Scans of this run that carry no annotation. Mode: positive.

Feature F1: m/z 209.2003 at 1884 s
strong (>30%): 139.1470 148.9818 152.1143 167.0194 182.0992 191.0234
medium (5-30%): 100.0374 121.1024 123.0554 124.0878 126.1597 135.1577 153.1933 192.1643
weak (<5%): 59.0843 99.0985 107.1377 111.0141 119.1063 125.0929 127.0150 133.0754 150.1541 151.0289 163.0876 164.1178 168.0086 171.0457 182.9346

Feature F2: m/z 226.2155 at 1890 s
strong (>30%): 86.0795 166.0434 167.0869
medium (5-30%): 100.0672 123.0521 141.0381 150.1005 164.9662 168.1401 208.0615 209.1338
weak (<5%): 122.0108 127.0405 136.1549 140.0852 155.1071 169.0759 180.0927 184.1591 185.0506 192.2119 197.2255 198.2275

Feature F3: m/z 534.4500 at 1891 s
strong (>30%): 385.2086 449.0771 453.2304 475.4220 516.4507 517.3154 525.5104
medium (5-30%): 186.0639 202.9974 329.2515 347.3062 348.3336 384.3502 392.4319 407.2121 409.2131 414.1559 417.1206 419.2589 429.3571 433.6618 446.2503 447.3346 450.0410 452.1438 457.4103 460.2916 467.0484 473.5654 476.3513 477.1200 490.8834 492.3466 498.8324 499.4897 518.3262

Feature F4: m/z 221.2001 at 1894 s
strong (>30%): 161.0000 203.1726
medium (5-30%): 108.9869 121.0409 123.0996 133.0806 137.1797 150.1946 151.0182 159.1360 162.0333 163.0641 164.0429 165.0734 175.1954 177.2044 179.1096 180.0151 193.1643
weak (<5%): 59.0398 69.0550 81.0958 101.0496 111.0234 112.9687 115.1319 122.0269 146.9265 173.1868 176.2033 196.1005 206.2608

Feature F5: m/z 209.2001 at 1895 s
strong (>30%): 149.0131 152.1740 167.0388 182.1308 191.0485
medium (5-30%): 110.1455 124.1280 126.0556 139.1513 153.0308 192.1118
weak (<5%): 82.1169 97.0844 103.0783 109.0131 111.1431 113.0721 121.1417 125.0164 135.1095 135.9906 138.1304 145.0904 147.0064 149.9950 151.0182 163.1379 167.9464 173.1049 176.9748 181.0866 183.2198

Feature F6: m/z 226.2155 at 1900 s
strong (>30%): 86.0714 100.0565 166.0359 167.0715
medium (5-30%): 123.0077 141.0839 150.0468 208.0683 209.1212
weak (<5%): 108.9967 122.0563 127.0975 128.1129 140.1644 154.1448 155.1642 165.0398 168.0467 169.1026 180.1187 184.0681 185.0211 194.1340 226.2182

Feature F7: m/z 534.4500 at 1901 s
strong (>30%): 385.2334 516.4500 517.3965 534.4502
medium (5-30%): 186.0157 357.1873 371.1597 377.3556 387.0128 391.1079 449.1249 450.0409 452.1915 453.1529 460.2207 461.3607 462.4193 467.1971 472.2142 473.7661 474.6783 475.4828 476.2735 477.2707 490.4379 498.2248 499.3139 525.5640
weak (<5%): 276.1861 343.1154 383.1830 428.4899 439.2401 446.4346 447.2774 448.4622

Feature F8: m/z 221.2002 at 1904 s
strong (>30%): 160.9601 162.1254 193.1815 203.1635
medium (5-30%): 97.0881 125.0815 136.1126 141.1703 150.0766 151.0594 159.1482 163.1731 165.0955 175.0546 177.0239 180.0388 185.2262 204.1500
weak (<5%): 83.0354 84.1041 100.9890 103.0646 118.1557 127.0820 137.0333 145.0462 147.0794 153.0397 186.1479 191.1527

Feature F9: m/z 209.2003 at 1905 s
strong (>30%): 149.0017 152.1126 167.0497 182.1523 191.0228
medium (5-30%): 113.0636 124.0309 139.0586 150.0928 153.0593 181.1061 192.2065
weak (<5%): 95.1071 107.1447 110.1205 111.0983 112.0736 117.0490 122.0281 123.1165 125.1524 126.9753 134.9411 155.0344 163.2083 165.2162 168.0738 173.0843 173.9339 177.1054 183.1961 206.2154

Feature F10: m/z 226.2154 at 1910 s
strong (>30%): 86.0869 100.0842 166.0358 167.1183
medium (5-30%): 123.0439 140.9710 150.1191 208.1282 209.1588
weak (<5%): 97.0905 114.0550 121.9795 126.0001 136.0331 146.9820 155.1772 168.0984 180.1796 184.1260 193.1528

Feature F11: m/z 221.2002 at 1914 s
strong (>30%): 160.9710 161.9079 163.1158 175.1084 203.1067
medium (5-30%): 91.0982 95.0742 111.1463 115.0205 126.9793 135.9878 164.1132 165.0739 177.0485 178.0923 179.0726 193.1601 204.0742 221.1980
weak (<5%): 96.0203 109.0387 110.0046 119.1299 122.0449 123.0730 124.0499 136.9398 138.0711 140.9869 144.9845 146.0234 151.0865 152.0929 153.1336 156.9616 180.0335

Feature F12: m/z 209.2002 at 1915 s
strong (>30%): 148.9889 166.9046 182.1535 190.9870 192.1460
medium (5-30%): 112.8584 124.0520 139.0411 149.9613 151.1455 152.1105 153.1205 163.1731 165.2079 167.8528
weak (<5%): 68.0266 99.0275 107.0299 110.1478 111.0493 123.0486 126.1368 133.0648 135.0894 138.0654 140.0428 145.1624 173.1393 177.8238 206.2339

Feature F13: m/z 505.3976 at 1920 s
strong (>30%): 445.1217 487.3503 488.3441 496.9802
medium (5-30%): 253.1321 293.1471 329.3155 339.1725 357.1461 379.3156 387.1443 392.9308 399.4059 403.4601 405.2877 417.3029 419.9138 420.9618 423.0165 424.0476 431.2354 438.0462 446.1519 447.1881 448.0244 461.0856 463.3730 470.2430
weak (<5%): 188.9749 319.2422 367.1199 414.9029 429.3270 443.2899 469.2080 473.1593

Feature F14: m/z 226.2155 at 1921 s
strong (>30%): 86.0849 100.0540 166.0916 167.0992
medium (5-30%): 122.0527 123.0917 141.1497 150.1074 165.1677 184.0139 208.2269 209.2600
weak (<5%): 69.0744 99.1041 111.0551 124.0162 126.1397 127.1630 136.1630 138.1278 154.0524 155.0950 168.0832 169.1108 180.1133 185.1120 198.2148

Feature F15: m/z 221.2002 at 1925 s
strong (>30%): 161.1004 161.9992 163.1007 175.1524 203.1465
medium (5-30%): 101.1388 113.0032 136.0817 137.0700 143.0296 146.9898 150.1203 164.1254 165.1606 177.1965 179.1187 180.0879 189.2120 193.1292 204.1234
weak (<5%): 78.9217 89.1021 94.9902 99.1162 111.0309 121.9958 122.9660 124.1643 127.0406 135.1203 141.0803 149.1414

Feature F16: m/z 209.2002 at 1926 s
strong (>30%): 100.0969 139.0261 148.9620 152.1441 167.0058 182.1652 191.1725 192.1161
medium (5-30%): 111.0782 124.1136 125.0824 132.9453 151.1584 153.0934 163.0766 165.1099 167.9624 181.1676
weak (<5%): 86.0315 93.0866 94.0838 98.9434 109.1009 110.1177 113.0875 121.0284 123.0871 126.1126 135.1716 140.0188 150.1268 173.1097 177.1549 183.2033 206.1827

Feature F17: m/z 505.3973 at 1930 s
strong (>30%): 445.2624 487.4408 488.4310 496.8301 497.4876
medium (5-30%): 253.0197 279.1455 295.2249 319.2567 329.1430 335.2118 355.1006 363.2525 371.3727 375.3462 389.9910 391.1896 404.3935 417.2905 420.3459 421.1894 423.3438 428.4790 431.2210 433.4409 437.2750 443.1938 446.2706 447.3483 448.3858 449.2979 460.3905 461.3103 463.2538 469.3542 470.4614

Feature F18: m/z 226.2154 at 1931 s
strong (>30%): 86.0804 166.0529 167.1532
medium (5-30%): 100.1053 123.1597 141.0278 150.1311 208.1820 209.2010
weak (<5%): 122.1483 127.0598 135.9910 142.0830 154.1826 168.1318 184.1553 192.1831 194.1749

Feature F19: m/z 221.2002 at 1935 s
strong (>30%): 161.0099 175.1150 193.1329 203.0733
medium (5-30%): 133.1715 136.1191 146.9995 150.1377 155.1621 159.1533 161.9681 162.8404 164.0796 165.1165 174.2177 177.0244 178.0909 179.0608 204.1184
weak (<5%): 91.1137 95.1039 104.0264 108.0789 111.1098 118.9082 124.9798 126.0165 131.8466 139.0986 141.1531 148.1903 179.9398 185.0235 189.0946 192.0901 193.9969

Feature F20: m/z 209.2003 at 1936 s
strong (>30%): 139.0961 148.9678 167.0762 182.1391 191.0836
medium (5-30%): 100.0904 113.0577 124.1086 151.1608 152.0829 162.9646 166.1763 192.1848
weak (<5%): 83.0799 93.9960 97.0981 99.0393 109.0908 109.9625 119.1512 120.9421 125.0822 126.0849 133.0848 137.9617 139.8404 168.0358 177.1996 179.0465

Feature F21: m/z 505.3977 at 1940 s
strong (>30%): 487.3562 496.9947
medium (5-30%): 253.0813 311.3589 347.2027 379.2862 387.4435 405.0530 417.3289 419.8239 421.0504 423.2061 445.0728 446.1291 447.3070 449.2141 469.2833 488.2796
weak (<5%): 235.1277 293.2867 301.1544 329.1098 330.9637 339.0348 341.2195 373.2975 385.2773 389.2078 392.8960 401.2131 411.3292 431.2585 432.3734 436.9221 458.3752 477.2248

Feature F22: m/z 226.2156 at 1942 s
strong (>30%): 86.0695 100.0257 166.0164 167.0826
medium (5-30%): 123.1097 141.1072 150.0173 165.0009 168.0899 184.1418 208.1077 209.1727
weak (<5%): 72.0291 122.0326 126.1226 127.0959 128.0546 140.0025 147.1412 154.1488 155.0519 169.1280 180.0672 185.0062 192.1048 194.1960

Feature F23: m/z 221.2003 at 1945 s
strong (>30%): 161.0853 203.1577
medium (5-30%): 113.0596 123.0862 133.0926 136.1212 161.9695 163.0230 175.1507 179.1430 180.1823 193.1330 204.1483
weak (<5%): 63.0087 105.0577 107.0614 109.0486 118.0468 118.9963 125.1496 125.9309 135.0251 149.0222 151.1392 155.1882 165.0771 172.0171 189.0556 211.0426

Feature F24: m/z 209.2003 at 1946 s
strong (>30%): 148.9682 167.0534 182.1373 190.9630
medium (5-30%): 100.0235 110.1011 124.0270 134.9792 139.0619 152.0553 153.1183 163.0942 166.0639 168.0101 192.0934
weak (<5%): 59.0890 99.1262 111.1460 121.0944 122.1408 138.0902 145.1002 151.0219 164.0132 175.0753 206.0925

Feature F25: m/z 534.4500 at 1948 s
strong (>30%): 186.0356 385.1324 453.0195 516.3671 517.2852 525.2730 526.1207
medium (5-30%): 321.2141 349.3361 351.1466 359.3092 374.3110 390.9481 403.2016 413.2929 419.4411 428.2764 433.2840 435.3919 446.2627 447.3091 449.1432 450.1014 451.5512 460.4568 461.3769 463.2252 474.3369 475.3222 476.2763 477.1698 489.4847 490.1790 493.2427 498.5768 506.5183

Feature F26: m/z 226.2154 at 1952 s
strong (>30%): 86.1063 166.0446 167.1074
medium (5-30%): 100.0517 123.1279 141.0640 150.1801 165.0356 208.1227 209.1930
weak (<5%): 69.1028 114.1170 122.0305 136.0590 138.0985 140.0968 142.0836 143.1601 152.1538 168.1686 170.0101 179.9620 184.0316 185.0055 198.1511

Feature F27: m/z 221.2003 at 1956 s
strong (>30%): 162.0348 203.1291
medium (5-30%): 147.1006 150.1306 151.0786 159.1696 161.0185 163.1446 175.1451 179.0308 180.0134 193.1270 204.1815
weak (<5%): 103.1039 107.1377 109.1357 112.9284 121.0078 124.1307 133.0958 135.1120 137.1104 138.0229 141.0939 149.0630 152.0649 164.0912 165.0964 171.0693 173.0563 177.2168 198.0864

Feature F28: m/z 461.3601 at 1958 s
strong (>30%): 85.0416 99.0099 141.0118 155.0122 289.0399 303.1102 307.1096 321.0978
medium (5-30%): 83.0662 113.0487 148.8867 302.3620 401.0439 443.1969
weak (<5%): 153.9152 166.8843 177.0151 255.0703 269.0834 271.0514 287.8398 290.9359 306.1010 329.2031 343.1227 375.8398 377.0742 379.1076 387.2336 403.0816 404.3088 425.3823 426.3143 444.2394 451.8930 452.8066

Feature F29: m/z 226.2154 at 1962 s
strong (>30%): 166.0226 167.0580
medium (5-30%): 86.0960 100.0500 123.0464 141.0584 150.1270 165.0142 208.1851 209.1226
weak (<5%): 122.0278 124.0389 127.0330 136.0838 139.9456 142.9872 154.1126 155.1623 168.1824 169.1755 184.1742 184.8886

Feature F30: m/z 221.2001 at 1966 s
strong (>30%): 160.8898 162.0992 163.1374 175.2252 203.1865
medium (5-30%): 109.1091 132.9429 136.1118 147.0709 147.9391 149.0386 150.0847 151.0807 164.0909 165.1964 172.1979 177.0934 193.1672 204.1118
weak (<5%): 98.9648 104.1060 110.9626 113.0837 115.0165 119.1141 122.1463 125.0436 127.0757 135.0785 137.0771 138.8249 157.2036 158.0628 159.0310 180.0889 206.1163

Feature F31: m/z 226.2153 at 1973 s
strong (>30%): 86.0730 166.0704 167.1027
medium (5-30%): 123.0480 141.0578 150.0983 168.1714 208.0911 209.1903
weak (<5%): 72.0650 114.0776 122.1145 126.0518 127.0932 128.1133 152.0239 155.2043 169.2194 169.8660 184.1524 191.1388 194.2090

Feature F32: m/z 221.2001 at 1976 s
strong (>30%): 161.0680 162.0444 175.1536 179.0568 203.0751
medium (5-30%): 118.0551 122.0151 136.0974 147.1186 150.0457 151.0303 155.0681 164.1630 165.0560 177.1225 180.1222 193.0808 204.2310
weak (<5%): 78.9032 85.1193 94.0939 96.1159 109.1231 110.9917 125.0999 140.8867 149.0267 152.1960 172.9121 185.2354 189.1992 205.0304 217.1536

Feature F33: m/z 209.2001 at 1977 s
strong (>30%): 148.9684 152.1817 182.1924 191.0689
medium (5-30%): 100.1005 124.1196 135.0958 139.0651 153.1743 167.1628 192.1138
weak (<5%): 85.1179 103.1083 107.0936 109.1252 110.1050 121.1071 123.1057 125.0713 126.1639 138.1458 150.1224 151.1249 153.8223 168.0376 177.2118 181.0780 196.9804

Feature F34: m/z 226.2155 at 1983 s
strong (>30%): 166.0533 167.1179
medium (5-30%): 100.0745 123.0479 141.0707 150.1203 169.1718 208.1363 209.1668
weak (<5%): 83.0527 122.0509 124.0573 125.9390 127.0720 128.0148 136.0819 152.1334 154.1976 165.1706 168.1036 180.1335 184.2245

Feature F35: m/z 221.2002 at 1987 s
strong (>30%): 161.0777 203.1562 204.1197
medium (5-30%): 80.9419 109.8522 113.0817 121.0998 133.0933 137.1437 138.8692 145.0200 147.1394 151.1410 159.0424 162.0447 163.1334 165.0780 175.1812 189.0728 193.1885
weak (<5%): 59.0840 96.9252 104.8901 107.1144 120.1006 155.0944 165.8565 180.1330 205.1928

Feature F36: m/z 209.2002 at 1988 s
strong (>30%): 148.9625 153.0599 167.0320 182.1522 191.1652
medium (5-30%): 123.9995 124.9517 135.1721 139.1279 151.0723 152.0853 163.1375 166.2106 192.1286
weak (<5%): 68.0515 96.9205 109.1070 110.0254 113.0450 117.0998 121.0847 122.0307 123.1172 137.0373 165.1280 167.9973 173.0443 177.1983 180.9907

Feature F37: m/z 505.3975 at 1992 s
strong (>30%): 421.0374 445.2729 487.4077 488.3457 496.7940 497.4312
medium (5-30%): 271.2663 283.1674 313.2975 329.2359 337.2645 339.3416 341.3457 345.2084 356.2059 363.1855 378.2637 379.1732 384.3900 387.1811 405.3945 409.1983 417.2493 420.1001 423.0069 428.7629 431.3612 439.2437 443.4276 446.2845 447.1640 448.2262 457.2347 459.4055 463.3625 486.7424

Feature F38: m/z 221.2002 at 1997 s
strong (>30%): 160.9797 162.0778 175.1904 179.1677 180.1189 193.0824
medium (5-30%): 103.1055 109.0939 111.0694 123.1292 124.1247 133.1318 137.0636 147.1549 151.0633 155.0887 156.0809 159.0774 163.0737 165.0388 176.0179 177.1236 188.0698 204.1257
weak (<5%): 81.0138 83.0517 97.1207 100.9762 117.0863 120.0060 124.9475 126.1417 135.0874 145.0962 158.1476

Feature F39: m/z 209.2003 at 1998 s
strong (>30%): 148.9717 152.1462 167.0538 182.1724 191.1727
medium (5-30%): 124.0749 139.1357 163.0752 166.1893 192.1553
weak (<5%): 110.1154 113.0885 115.0500 116.1161 121.1374 122.9949 124.9483 133.0750 135.0695 168.0374 173.1586 177.0210 182.8427 189.9510 192.7710 196.9807 206.2325

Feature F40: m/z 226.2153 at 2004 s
strong (>30%): 86.0533 100.0202 166.0276 167.0721
medium (5-30%): 141.0772 150.1311 168.0305 184.1200 208.0593 209.1535
weak (<5%): 97.9991 112.0707 122.1182 123.0915 124.0754 126.0030 126.9979 138.0588 154.0551 155.0447 169.1689 180.1095 198.1618

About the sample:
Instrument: LTQ Velos ETD
Run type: blank
Method: LC-MS/MS lipidomics, positive mode
Title: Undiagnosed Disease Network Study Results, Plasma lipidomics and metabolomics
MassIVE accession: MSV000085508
